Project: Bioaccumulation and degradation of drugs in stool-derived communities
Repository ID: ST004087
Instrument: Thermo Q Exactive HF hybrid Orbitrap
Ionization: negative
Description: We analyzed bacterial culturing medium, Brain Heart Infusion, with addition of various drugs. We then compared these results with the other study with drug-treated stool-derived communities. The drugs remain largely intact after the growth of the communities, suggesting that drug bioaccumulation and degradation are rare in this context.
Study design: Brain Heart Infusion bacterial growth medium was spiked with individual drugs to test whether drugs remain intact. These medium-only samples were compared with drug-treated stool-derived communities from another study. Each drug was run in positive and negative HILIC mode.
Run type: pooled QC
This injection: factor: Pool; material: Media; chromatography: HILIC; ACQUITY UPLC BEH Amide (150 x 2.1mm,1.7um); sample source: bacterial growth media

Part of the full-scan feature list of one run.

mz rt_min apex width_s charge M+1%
187.941 0.34 1.3e6 2 - -
144.923 0.34 1.3e6 2 - -
173.926 0.34 1.2e6 2 - -
299.919 0.34 9.1e5 1 1 11
232.931 0.34 6.5e5 1 1 15
362.876 0.34 5.9e5 2 1 27
117.928 0.34 3.5e5 1 - -
163.897 0.34 3.4e5 1 - -
229.937 0.34 2.8e5 3 - -
116.920 0.34 2.7e5 1 - -
221.903 0.34 2.4e5 1 - -
218.929 0.34 2.1e5 1 - -
233.930 0.34 1.9e5 4 - -
119.907 0.34 1.8e5 1 - -
101.933 0.34 1.7e5 4 - -
348.859 0.34 1.6e5 1 - -
145.923 0.34 1.4e5 2 - -
275.880 0.34 1.4e5 1 - -
174.926 0.34 1.4e5 1 - -
390.871 0.34 1.3e5 2 - -
165.074 0.34 1.3e5 4 - -
129.936 0.34 3.7e5 3 - -
188.933 0.34 3.6e5 9 - -
180.899 0.34 3.5e5 3 - -
231.033 0.34 2.6e5 1 - -
282.959 0.34 2.5e5 3 - -
277.021 0.34 1.4e5 2 - -
189.931 0.34 1.4e5 4 - -
217.017 0.35 1.1e6 2 - -
258.916 0.35 4.8e5 3 - -
336.859 0.35 4.6e5 3 - -
240.911 0.35 3.2e5 2 - -
144.943 0.35 2.0e5 9 - -
326.904 0.35 1.7e5 2 - -
140.985 0.35 1.6e5 3 - -
587.383 0.36 1.4e6 2 1 40
349.868 0.36 1.8e5 3 - -
386.841 0.36 1.7e5 3 - -
136.909 0.36 1.2e5 3 - -
188.986 0.36 1.2e5 2 - -
135.970 0.37 2.3e5 3 - -
233.155 0.37 1.0e6 2 1 14
220.147 0.37 4.0e5 2 - -
180.030 0.37 3.7e5 3 - -
250.145 0.37 3.5e5 2 - -
603.378 0.37 2.3e5 2 - -
583.386 0.37 1.6e5 3 1 33
567.392 0.38 9.4e5 2 1 39
365.216 0.38 7.5e5 2 1 24
465.432 0.38 1.4e5 2 - -
339.291 0.39 1.2e6 2 - -
239.129 0.39 9.6e5 2 - -
381.338 0.39 7.3e5 2 1 20
381.211 0.39 3.7e5 2 - -
423.385 0.39 3.3e5 2 - -
409.333 0.39 2.6e5 2 - -
132.029 0.39 1.5e5 14 - -
393.278 0.40 1.4e6 2 1 23
255.038 0.40 1.1e6 2 - -
547.017 0.40 1.0e6 2 - -
465.031 0.40 6.4e5 1 - -
367.286 0.40 5.7e5 2 - -
353.270 0.40 5.6e5 2 - -
549.015 0.40 5.0e5 2 - -
492.050 0.40 4.5e5 2 - -
338.162 0.40 4.4e5 2 - -
513.016 0.40 3.5e5 2 - -
311.259 0.40 3.5e5 2 - -
439.380 0.40 3.0e5 2 - -
104.034 0.40 3.0e5 21 - -
265.148 0.40 2.0e5 1 - -
395.244 0.40 1.7e5 2 - -
403.307 0.40 1.3e6 2 1 25
311.223 0.40 1.0e6 2 - -
299.259 0.40 9.1e5 2 - -
269.212 0.40 8.8e5 2 - -
299.114 0.40 8.6e5 2 - -
355.286 0.40 8.2e5 2 - -
425.328 0.40 7.2e5 2 - -
397.333 0.40 5.3e5 1 - -
118.050 0.40 5.1e5 36 - -
467.375 0.40 3.6e5 1 - -
387.115 0.40 3.4e5 5 - -
502.224 0.40 3.3e5 2 - -
411.312 0.40 2.7e5 2 - -
385.296 0.40 2.5e5 2 - -
453.358 0.40 2.1e5 2 - -
234.150 0.40 1.9e5 1 - -
469.354 0.40 1.6e5 2 - -
313.239 0.41 1.1e6 2 - -
383.281 0.41 9.6e5 2 - -
269.176 0.41 9.0e5 2 - -
369.301 0.41 8.4e5 2 - -
343.176 0.41 7.1e5 2 - -
271.228 0.41 7.0e5 2 - -
419.193 0.41 6.9e5 2 - -
411.348 0.41 5.8e5 2 - -
327.218 0.41 5.2e5 2 - -
385.260 0.41 5.0e5 2 - -
373.187 0.41 5.0e5 2 - -
419.229 0.41 4.4e5 2 - -
355.249 0.41 4.3e5 2 - -
313.202 0.41 4.0e5 2 - -
369.265 0.41 3.6e5 2 - -
343.249 0.41 3.5e5 2 - -
341.197 0.41 3.4e5 2 - -
397.296 0.41 3.4e5 2 - -
433.208 0.41 3.2e5 2 - -
281.176 0.41 3.0e5 1 - -
447.224 0.41 3.0e5 2 - -
327.182 0.41 2.9e5 2 - -
383.244 0.41 2.6e5 2 - -
415.198 0.41 2.5e5 3 - -
383.317 0.41 2.4e5 1 - -
401.182 0.41 2.4e5 3 - -
449.204 0.41 2.1e5 2 - -
475.218 0.41 2.0e5 3 - -
315.109 0.41 2.0e5 2 - -
413.182 0.41 1.9e5 2 - -
287.223 0.41 1.5e5 2 - -
447.187 0.41 1.3e5 3 - -
241.144 0.42 1.4e6 2 - -
285.207 0.42 1.4e6 2 - -
127.039 0.42 1.4e6 2 - -
271.192 0.42 1.2e6 2 - -
361.151 0.42 1.1e6 2 - -
227.129 0.42 1.1e6 2 - -
271.119 0.42 1.1e6 2 - -
299.187 0.42 1.0e6 2 - -
155.071 0.42 9.7e5 2 - -
180.103 0.42 9.6e5 2 - -
293.176 0.42 9.5e5 2 - -
239.092 0.42 9.4e5 2 - -
341.234 0.42 9.4e5 2 - -
315.145 0.42 9.3e5 2 - -
171.102 0.42 8.8e5 2 - -
329.234 0.42 8.8e5 2 - -
172.040 0.42 8.7e5 2 - -
141.001 0.42 8.5e5 1 - -
301.130 0.42 8.1e5 2 - -
359.171 0.42 8.0e5 2 - -
327.254 0.42 7.7e5 2 - -
169.086 0.42 7.2e5 2 - -
285.135 0.42 7.2e5 2 - -
299.150 0.42 7.1e5 2 - -
255.160 0.42 7.0e5 2 - -
180.066 0.42 6.6e5 2 - -
287.187 0.42 6.2e5 1 - -
97.065 0.42 6.2e5 2 - -
303.145 0.42 6.2e5 2 - -
213.113 0.42 6.2e5 2 - -
255.124 0.42 6.0e5 2 - -
345.156 0.42 6.0e5 3 - -
289.166 0.42 5.9e5 1 - -
241.010 0.42 5.8e5 2 - -
403.198 0.42 5.8e5 2 - -
283.155 0.42 5.8e5 2 - -
229.181 0.42 5.7e5 2 - -
215.165 0.42 5.6e5 1 - -
319.140 0.42 5.4e5 2 - -
375.166 0.42 5.4e5 3 - -
285.171 0.42 5.3e5 2 - -
367.232 0.42 5.2e5 2 - -
275.114 0.42 5.0e5 2 - -
211.134 0.42 5.0e5 2 - -
335.135 0.42 4.9e5 2 - -
287.150 0.42 4.8e5 2 - -
357.192 0.42 4.7e5 2 - -
301.166 0.42 4.7e5 2 - -
389.182 0.42 4.5e5 2 - -
347.171 0.42 4.4e5 3 - -
301.202 0.42 4.4e5 2 - -
273.017 0.42 4.4e5 3 - -
299.223 0.42 4.3e5 2 - -
357.156 0.42 4.3e5 2 - -
341.161 0.42 4.3e5 2 - -
109.029 0.42 4.3e5 2 - -
271.155 0.42 4.3e5 2 - -
297.134 0.42 4.2e5 2 - -
343.213 0.42 4.2e5 2 - -
373.151 0.42 4.1e5 2 - -
245.139 0.42 4.0e5 2 - -
135.044 0.42 4.0e5 1 - -
417.214 0.42 3.8e5 2 - -
225.113 0.42 3.5e5 2 - -
305.023 0.42 3.5e5 4 - -
387.203 0.42 3.5e5 2 - -
431.229 0.42 3.3e5 2 - -
313.166 0.42 3.3e5 2 - -
313.130 0.42 3.3e5 2 - -
435.224 0.42 3.2e5 2 - -
357.229 0.42 3.2e5 2 - -
387.167 0.42 3.2e5 2 - -
139.076 0.42 3.2e5 2 - -
417.178 0.42 3.2e5 2 - -
391.161 0.42 3.2e5 3 - -
211.097 0.42 3.1e5 2 - -
435.188 0.42 3.1e5 2 - -
259.001 0.42 3.1e5 5 - -
407.193 0.42 3.1e5 4 - -
341.270 0.42 2.9e5 2 - -
405.177 0.42 2.9e5 2 - -
359.135 0.42 2.9e5 2 - -
287.033 0.42 2.8e5 3 - -
377.146 0.42 2.7e5 2 - -
327.145 0.42 2.7e5 2 - -
403.161 0.42 2.7e5 2 - -
399.275 0.42 2.6e5 2 - -
311.150 0.42 2.6e5 2 - -
111.044 0.42 2.6e5 3 - -
401.219 0.42 2.6e5 2 - -
371.208 0.42 2.6e5 3 - -
233.103 0.42 2.6e5 2 - -
431.192 0.42 2.5e5 3 - -
317.197 0.42 2.5e5 2 - -
285.098 0.42 2.4e5 2 - -
225.077 0.42 2.4e5 2 - -
461.240 0.42 2.4e5 3 - -
371.171 0.42 2.4e5 3 - -
389.219 0.42 2.3e5 2 - -
463.219 0.42 2.3e5 3 - -
359.208 0.42 2.2e5 2 - -
329.124 0.42 2.2e5 2 - -
477.235 0.42 2.2e5 2 - -
459.224 0.42 2.1e5 3 - -
319.039 0.42 2.1e5 3 - -
315.028 0.42 2.1e5 4 - -
345.192 0.42 2.0e5 3 - -
445.208 0.42 2.0e5 2 - -
373.224 0.42 2.0e5 2 - -
329.197 0.42 1.9e5 2 - -
505.266 0.42 1.8e5 3 - -
489.271 0.42 1.7e5 2 - -
433.245 0.42 1.7e5 2 - -
399.202 0.42 1.7e5 2 - -
271.021 0.42 1.7e5 5 - -
163.039 0.42 1.6e5 2 - -
303.028 0.42 1.6e5 3 - -
353.025 0.42 1.4e5 6 - -
521.261 0.42 1.4e5 3 - -
417.250 0.42 1.3e5 2 - -
289.129 0.42 1.2e6 2 - -
459.280 0.42 1.1e6 2 1 21
243.160 0.42 1.0e6 2 - -
229.144 0.42 1.0e6 2 - -
257.139 0.42 9.7e5 2 - -
204.066 0.42 9.7e5 2 - -
317.161 0.42 9.7e5 2 - -
241.108 0.42 9.0e5 2 - -
149.024 0.42 8.7e5 2 - -
227.092 0.42 8.5e5 2 - -
255.088 0.42 8.2e5 2 - -
164.035 0.42 8.0e5 2 - -
201.077 0.42 7.8e5 2 - -
333.156 0.42 7.2e5 2 - -
200.129 0.42 7.0e5 2 - -
331.140 0.42 6.8e5 2 - -
277.184 0.42 6.7e5 2 - -
176.998 0.42 6.7e5 2 - -
303.109 0.42 6.6e5 2 - -
209.004 0.42 6.5e5 2 - -
305.161 0.42 6.4e5 2 - -
391.198 0.42 5.7e5 2 - -
329.161 0.42 5.7e5 2 - -
223.020 0.42 5.6e5 2 - -
181.050 0.42 5.5e5 2 - -
191.013 0.42 5.0e5 2 - -
269.140 0.42 5.0e5 2 - -
287.114 0.42 5.0e5 2 - -
197.082 0.42 5.0e5 2 - -
305.124 0.42 4.8e5 2 - -
257.176 0.42 4.6e5 2 - -
347.135 0.42 4.5e5 2 - -
363.167 0.42 4.4e5 2 - -
379.198 0.42 4.4e5 2 - -
375.203 0.42 4.3e5 2 - -
428.187 0.42 3.9e5 2 - -
153.091 0.42 3.9e5 2 - -
92.995 0.42 3.8e5 2 - -
331.177 0.42 3.8e5 2 - -
315.182 0.42 3.7e5 2 - -
255.027 0.42 3.7e5 3 - -
205.029 0.42 3.7e5 2 - -
343.140 0.42 3.5e5 2 - -
321.156 0.42 3.4e5 4 - -
363.203 0.42 3.4e5 2 - -
305.216 0.42 3.4e5 2 - -
361.187 0.42 3.3e5 2 - -
173.118 0.42 3.2e5 1 - -
153.019 0.42 3.2e5 2 - -
165.055 0.42 3.2e5 2 - -
377.182 0.42 3.0e5 2 - -
349.151 0.42 2.8e5 2 - -
267.018 0.42 2.7e5 2 - -
269.103 0.42 2.6e5 3 - -
96.959 0.42 2.5e5 9 - -
226.995 0.42 2.3e5 5 - -
137.060 0.42 2.3e5 2 - -
201.113 0.42 2.2e5 2 - -
245.103 0.42 2.2e5 2 - -
237.036 0.42 2.2e5 3 - -
239.015 0.42 2.2e5 3 - -
179.034 0.42 2.1e5 3 - -
333.018 0.42 2.1e5 3 - -
349.187 0.42 2.1e5 2 - -
301.012 0.42 2.1e5 2 - -
241.072 0.42 2.1e5 2 - -
449.240 0.42 1.9e5 2 - -
393.177 0.42 1.8e5 2 - -
207.008 0.42 1.8e5 2 - -
219.008 0.42 1.8e5 3 - -
299.016 0.42 1.8e5 4 - -
485.101 0.42 1.8e5 2 - -
331.022 0.42 1.7e5 4 - -
319.002 0.42 1.4e5 5 - -
97.029 0.42 1.3e5 8 - -
122.024 0.43 1.4e6 2 - -
382.142 0.43 1.3e6 2 1 14
235.926 0.43 1.2e6 2 - -
144.991 0.43 1.1e6 2 - -
79.956 0.43 9.2e5 2 - -
229.098 0.43 8.1e5 5 - -
127.000 0.43 7.5e5 2 - -
186.040 0.43 6.9e5 2 - -
249.153 0.43 6.5e5 2 - -
135.970 0.43 6.4e5 8 - -
217.018 0.43 5.5e5 3 - -
174.056 0.43 5.4e5 2 - -
291.200 0.43 5.0e5 2 - -
224.935 0.43 4.8e5 2 - -
153.022 0.43 4.5e5 2 - -
226.018 0.43 4.5e5 2 - -
191.019 0.43 4.2e5 2 - -
128.996 0.43 4.1e5 3 - -
172.991 0.43 3.6e5 2 - -
201.022 0.43 3.1e5 2 - -
247.082 0.43 2.7e5 2 - -
311.169 0.43 2.5e5 2 - -
333.120 0.43 2.4e5 4 - -
299.919 0.43 2.4e5 2 - -
283.082 0.43 2.3e5 2 - -
225.149 0.43 2.3e5 3 - -
165.019 0.43 2.2e5 4 - -
281.025 0.43 2.0e5 3 - -
437.239 0.43 1.9e5 2 - -
325.185 0.43 1.9e5 4 - -
465.235 0.43 1.8e5 2 - -
175.061 0.44 3.1e5 3 - -
321.119 0.44 2.1e5 2 - -
399.131 0.44 1.7e5 4 - -
181.098 0.44 9.3e5 7 - -
128.948 0.44 4.7e5 2 - -
213.070 0.44 4.4e5 4 - -
245.154 0.44 2.5e5 2 - -
372.116 0.44 2.4e5 2 - -
282.131 0.44 2.2e5 2 - -
219.088 0.44 1.5e5 12 - -
167.046 0.44 1.4e5 3 - -
94.994 0.45 1.1e6 5 - -
280.134 0.45 6.5e5 2 - -
130.943 0.45 5.2e5 3 - -
328.119 0.45 4.2e5 2 - -
173.926 0.45 3.0e5 3 - -
151.051 0.45 1.7e5 6 - -
191.932 0.45 1.3e5 6 - -
180.103 0.46 7.4e5 2 - -
421.187 0.46 4.2e5 3 - -
255.822 0.46 3.6e5 3 - -
257.819 0.46 3.4e5 3 - -
258.916 0.46 2.1e5 3 - -
248.922 0.46 2.0e5 3 - -
197.808 0.46 1.7e5 2 - -
136.909 0.46 1.4e5 3 - -
261.078 0.46 1.3e5 2 - -
259.817 0.46 1.2e5 2 - -
231.088 0.46 8.8e5 6 - -
160.841 0.46 5.6e5 3 - -
187.861 0.46 4.5e5 3 - -
263.114 0.46 3.9e5 5 - -
189.858 0.46 2.9e5 3 - -
180.899 0.46 2.7e5 3 - -
146.965 0.46 2.4e5 3 - -
318.125 0.46 2.0e5 3 - -
207.918 0.46 1.9e5 2 - -
167.931 0.46 1.4e5 2 - -
134.864 0.46 1.4e5 4 - -
123.008 0.47 9.2e5 3 - -
162.838 0.47 5.0e5 3 - -
71.013 0.47 4.9e5 2 - -
140.985 0.47 3.6e5 3 - -
166.087 0.47 3.4e5 2 - -
240.911 0.47 3.0e5 3 - -
132.867 0.47 2.3e5 6 - -
225.061 0.47 2.0e5 7 - -
117.928 0.47 1.9e5 4 - -
164.836 0.47 1.7e5 4 - -
215.033 0.47 1.7e5 4 - -
291.107 0.47 1.7e5 5 - -
137.035 0.47 1.7e5 9 - -
264.019 0.47 1.6e5 3 - -
